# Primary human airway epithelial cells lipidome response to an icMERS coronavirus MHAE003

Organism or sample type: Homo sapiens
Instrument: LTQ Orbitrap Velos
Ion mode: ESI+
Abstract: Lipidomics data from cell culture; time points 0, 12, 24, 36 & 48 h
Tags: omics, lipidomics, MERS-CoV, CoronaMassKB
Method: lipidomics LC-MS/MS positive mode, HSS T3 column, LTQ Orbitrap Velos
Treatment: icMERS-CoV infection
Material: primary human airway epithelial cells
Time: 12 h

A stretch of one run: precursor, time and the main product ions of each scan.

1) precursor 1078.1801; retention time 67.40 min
524.7956 61
525.7827 88
526.7906 31
552.8162 64
553.8268 100
554.7963 40

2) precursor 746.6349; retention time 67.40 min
184.1340 8
552.7903 100
605.7513 15
728.0728 5
729.0380 11

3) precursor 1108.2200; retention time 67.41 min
296.3305 3
297.3351 4
552.6075 14
553.6111 66
554.6146 100
555.6180 68
556.6201 16

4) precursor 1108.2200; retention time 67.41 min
552.8364 17
553.8594 68
554.8079 100
555.7893 71
556.7713 19

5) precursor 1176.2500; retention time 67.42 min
267.2683 56
268.2715 24
323.3300 41
324.3344 24
552.6096 40
553.6110 57
554.6130 31
622.6918 45
623.6942 100
624.6978 45

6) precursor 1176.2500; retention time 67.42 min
552.8513 14
553.8303 12
554.8511 7
622.9371 46
623.9310 100
624.9236 68

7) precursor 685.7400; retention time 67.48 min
132.1384 18
133.1418 7
552.6100 5
553.6117 38
554.6149 100

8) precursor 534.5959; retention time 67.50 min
296.6047 100
297.6129 50

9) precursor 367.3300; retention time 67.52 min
133.1098 42
145.1721 81
147.1268 65
159.1563 100
173.1925 39
187.2183 35
199.2425 30
201.2364 29
241.2788 79
255.3083 58

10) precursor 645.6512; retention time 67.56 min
95.0856 42
97.1013 38
109.1013 64
111.1170 34
123.1170 61
125.1325 14
137.1325 45
151.1481 25
165.1638 20
645.6440 100

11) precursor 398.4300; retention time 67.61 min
282.3159 4
300.3262 84
328.3575 100
398.4356 11

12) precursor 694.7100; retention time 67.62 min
285.3518 11
327.3640 11
341.4108 12
411.2831 11
631.8055 64
637.6182 12
659.8337 17
675.8943 32
676.9073 100
677.8663 54

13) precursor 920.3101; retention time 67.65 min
149.0449 57
167.0554 22
221.0843 100
225.0429 92
239.0947 61
281.0513 29
295.1031 27
299.0617 53
355.0697 15
369.1208 11

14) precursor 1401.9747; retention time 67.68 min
549.7379 40
550.5713 37
579.7196 26
798.7026 26
816.1125 27
824.7433 40
825.8065 100
851.6450 43
1383.4076 47
1384.6335 81

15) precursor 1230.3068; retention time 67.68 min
552.8707 16
678.9279 17
679.9136 28
680.9716 100

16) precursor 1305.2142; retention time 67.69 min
552.8715 81
645.8545 26
718.8798 74
729.8286 38
742.7672 27
744.7996 34
753.0502 100
754.2045 57
994.1884 25
1287.4674 96

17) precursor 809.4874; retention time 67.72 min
340.1128 53
418.4781 6
502.7634 5
685.9305 7
749.9186 6
750.9199 14
752.7478 5
753.7772 6
790.9742 14
792.4302 100

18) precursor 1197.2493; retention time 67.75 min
583.6527 62
584.6434 88
610.7819 55
612.7822 65
636.7565 94
1137.4692 51
1161.6067 41
1165.3579 42
1178.7360 58
1179.4886 100

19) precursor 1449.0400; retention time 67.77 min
601.7884 32
822.8169 40
848.8119 43
849.7947 29
850.7358 22
854.7769 100
873.0291 44
873.8545 32
1390.5801 25
1404.7188 22

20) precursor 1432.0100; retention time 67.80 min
553.8314 34
827.8920 47
853.7870 100
854.5999 47
871.8691 45
1093.4166 35
1118.2966 42
1331.0898 36
1386.6385 41
1413.8231 35

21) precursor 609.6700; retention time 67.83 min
221.0843 3
296.3309 4
297.3347 4
300.3260 18
301.3292 11
355.0703 8
563.5919 4
590.6628 4
591.6221 11
609.6768 100

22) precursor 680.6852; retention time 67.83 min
266.2845 5
284.2951 11
294.3157 13
312.3264 26
330.3374 5
368.3891 14
396.4200 5
644.6708 6
662.6813 100

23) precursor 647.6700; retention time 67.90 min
95.0856 11
97.1013 21
109.1013 35
111.1170 14
123.1169 19
125.0963 10
149.1325 22
151.1483 15
191.1795 10
647.6748 100

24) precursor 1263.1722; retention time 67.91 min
552.8890 86
602.9360 22
603.7762 100
605.7711 31
631.8837 36
658.8745 50
660.6774 59
702.4975 35
712.1421 35
1245.4464 65

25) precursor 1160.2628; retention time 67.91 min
296.3339 3
300.3257 10
552.6078 73
553.6122 5
554.6171 4
607.6579 11
608.6702 100

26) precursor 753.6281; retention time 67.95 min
585.4438 12
641.5057 100
697.5687 45
753.6323 15

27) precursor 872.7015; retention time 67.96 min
184.1364 59
184.7811 8
616.8195 3
687.8584 100
812.0326 4
813.1536 3
837.3865 4
854.1370 19
855.1677 25

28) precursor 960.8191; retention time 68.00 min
577.8154 14
605.8832 29
641.7893 21
643.7833 17
908.0582 33
910.1129 91
926.1001 100
942.2516 23
943.1719 81
944.1390 70

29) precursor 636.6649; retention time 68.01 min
523.7295 9
576.8485 4
578.8876 19
580.7745 5
590.8592 58
592.9062 6
593.9645 5
601.9209 12
618.8234 100
619.8433 36

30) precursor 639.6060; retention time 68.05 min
145.1143 6
158.1740 6
173.1270 34
201.1819 100
202.0678 6
586.8107 3
604.8574 9
620.7900 13
621.8422 40
622.8633 19
